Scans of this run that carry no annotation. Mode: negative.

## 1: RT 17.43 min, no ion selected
above 40% of base peak: 397.5 | 10-40%: 324.0 338.0 370.8 445.2 507.7 | below 10%: 512.5

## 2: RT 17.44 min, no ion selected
above 40% of base peak: 407.2 428.0 606.5 | 10-40%: 551.7

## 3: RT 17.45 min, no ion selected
above 40% of base peak: 301.0 358.9 406.6 | 10-40%: 314.5

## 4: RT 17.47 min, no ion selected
above 40% of base peak: 340.5 | 10-40%: 359.0 | below 10%: 449.3

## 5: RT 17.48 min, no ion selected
above 40% of base peak: 318.7 359.0 492.8 | 10-40%: 386.9 | below 10%: 597.5

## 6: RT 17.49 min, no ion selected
above 40% of base peak: 302.8 358.9 399.2 433.2 474.7 | 10-40%: 341.4 416.4 532.6

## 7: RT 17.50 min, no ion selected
above 40% of base peak: 301.8 337.0 359.2 398.7 408.0 765.0 | 10-40%: 320.0 384.5

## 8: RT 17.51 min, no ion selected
above 40% of base peak: 398.8 | 10-40%: 320.0 336.2 378.7 431.0 451.4 495.3

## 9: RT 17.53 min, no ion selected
above 40% of base peak: 402.8 | 10-40%: 314.6 377.7 396.7 428.8 508.6 533.0

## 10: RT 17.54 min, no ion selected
above 40% of base peak: 341.0 402.0 | 10-40%: 334.6 362.0 378.8 383.5 419.2 514.0 531.8 606.4 | below 10%: 359.2

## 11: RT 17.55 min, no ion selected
above 40% of base peak: 339.6 379.6 | 10-40%: 321.0 324.0 491.0

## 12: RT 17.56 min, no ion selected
above 40% of base peak: 338.2 359.5 | 10-40%: 322.8 403.4 750.7

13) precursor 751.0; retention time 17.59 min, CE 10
above 40% of base peak: 369.0 385.0 426.9 450.9 496.9 506.9 524.9 526.9 543.1 547.0 670.9 710.8 732.8 750.9

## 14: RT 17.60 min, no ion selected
above 40% of base peak: 316.0 318.0 337.3 358.6 381.2 552.2 | 10-40%: 388.0 418.7 | below 10%: 320.0 354.5

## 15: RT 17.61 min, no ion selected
above 40% of base peak: 321.2 358.4 400.0 515.0 | 10-40%: 339.3 531.3

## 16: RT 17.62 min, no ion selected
above 40% of base peak: 323.3 359.6 424.6 442.5 777.6 | 10-40%: 314.2 448.7 605.5 | below 10%: 338.5

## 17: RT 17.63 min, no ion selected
above 40% of base peak: 358.8 | 10-40%: 319.4 339.1 425.6 438.8 | below 10%: 301.2 354.3 415.5

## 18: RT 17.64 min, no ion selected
above 40% of base peak: 358.4 381.6 410.1 464.9 515.0 | 10-40%: 366.8 424.0 443.6 743.7 | below 10%: 339.5

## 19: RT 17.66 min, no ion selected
above 40% of base peak: 379.0 | 10-40%: 359.0 398.6 468.0

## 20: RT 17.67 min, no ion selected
above 40% of base peak: 302.4 358.2 398.7 402.5 647.9 | 10-40%: 406.5

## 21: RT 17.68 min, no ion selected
above 40% of base peak: 358.9 380.8 399.4 473.2

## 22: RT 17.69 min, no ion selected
above 40% of base peak: 428.6 489.5 | 10-40%: 342.6 378.7

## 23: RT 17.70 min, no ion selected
above 40% of base peak: 360.0 452.6 | 10-40%: 302.8 387.8 443.2 532.0

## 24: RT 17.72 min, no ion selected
above 40% of base peak: 338.8 358.6 425.3 490.0 | 10-40%: 472.8 573.4 671.4

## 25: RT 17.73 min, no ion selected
above 40% of base peak: 338.5 409.0 | 10-40%: 518.0

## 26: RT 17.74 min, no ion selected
above 40% of base peak: 335.2 363.1 425.6 461.6 717.0 | 10-40%: 314.3 355.5

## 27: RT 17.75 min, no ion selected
above 40% of base peak: 318.0 344.8 353.2 387.8 396.5 471.2 558.6 | 10-40%: 302.7 325.3 443.5

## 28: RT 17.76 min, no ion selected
above 40% of base peak: 319.8 343.3 358.2 379.3 406.3 492.2 | 10-40%: 313.4 334.5

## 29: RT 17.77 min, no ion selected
above 40% of base peak: 320.9 394.2

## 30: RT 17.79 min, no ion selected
above 40% of base peak: 338.8 355.6 443.0 449.2 462.1 511.9 | 10-40%: 419.4

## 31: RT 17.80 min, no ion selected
above 40% of base peak: 333.5 389.6 | 10-40%: 358.8 399.6 528.6 571.4 | below 10%: 532.5

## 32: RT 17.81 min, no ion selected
above 40% of base peak: 379.0 | 10-40%: 339.0 359.7 399.1 533.0 | below 10%: 483.0

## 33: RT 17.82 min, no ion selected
above 40% of base peak: 399.1 | 10-40%: 343.4

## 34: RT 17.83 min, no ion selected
above 40% of base peak: 339.0 362.8 373.0 388.7 | 10-40%: 809.4

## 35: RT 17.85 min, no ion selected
above 40% of base peak: 431.0 455.2 532.5 | 10-40%: 380.0 399.0 405.5 498.2 | below 10%: 352.5

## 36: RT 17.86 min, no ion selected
above 40% of base peak: 359.0 427.0 | 10-40%: 314.8 321.4 399.4 491.3

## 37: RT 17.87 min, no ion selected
above 40% of base peak: 338.6 358.8 385.5 511.9 | 10-40%: 505.7

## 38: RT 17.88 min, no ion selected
above 40% of base peak: 360.0 398.6 | 10-40%: 410.3 444.0 453.2 | below 10%: 314.5

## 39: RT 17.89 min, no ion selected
above 40% of base peak: 301.4 338.7 443.5 | 10-40%: 323.7 358.4 418.5 450.0 616.0 | below 10%: 397.3

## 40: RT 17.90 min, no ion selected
above 40% of base peak: 400.7

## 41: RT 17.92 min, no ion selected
above 40% of base peak: 359.1 | 10-40%: 405.7 438.8 463.0 466.0

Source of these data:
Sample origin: Mus musculus
Mass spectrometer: ABI Sciex 5500 QTrap
Genotype: wild type
Time: embryonic day 18.5
Material: embryonic eye lens
Method: precursor scan 255, negative mode, C18
This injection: sample source: Eye lens tissue; chromatography: Reversed phase; Thermo Accucore C18 (100 x 4.6mm, 2um)
Dataset: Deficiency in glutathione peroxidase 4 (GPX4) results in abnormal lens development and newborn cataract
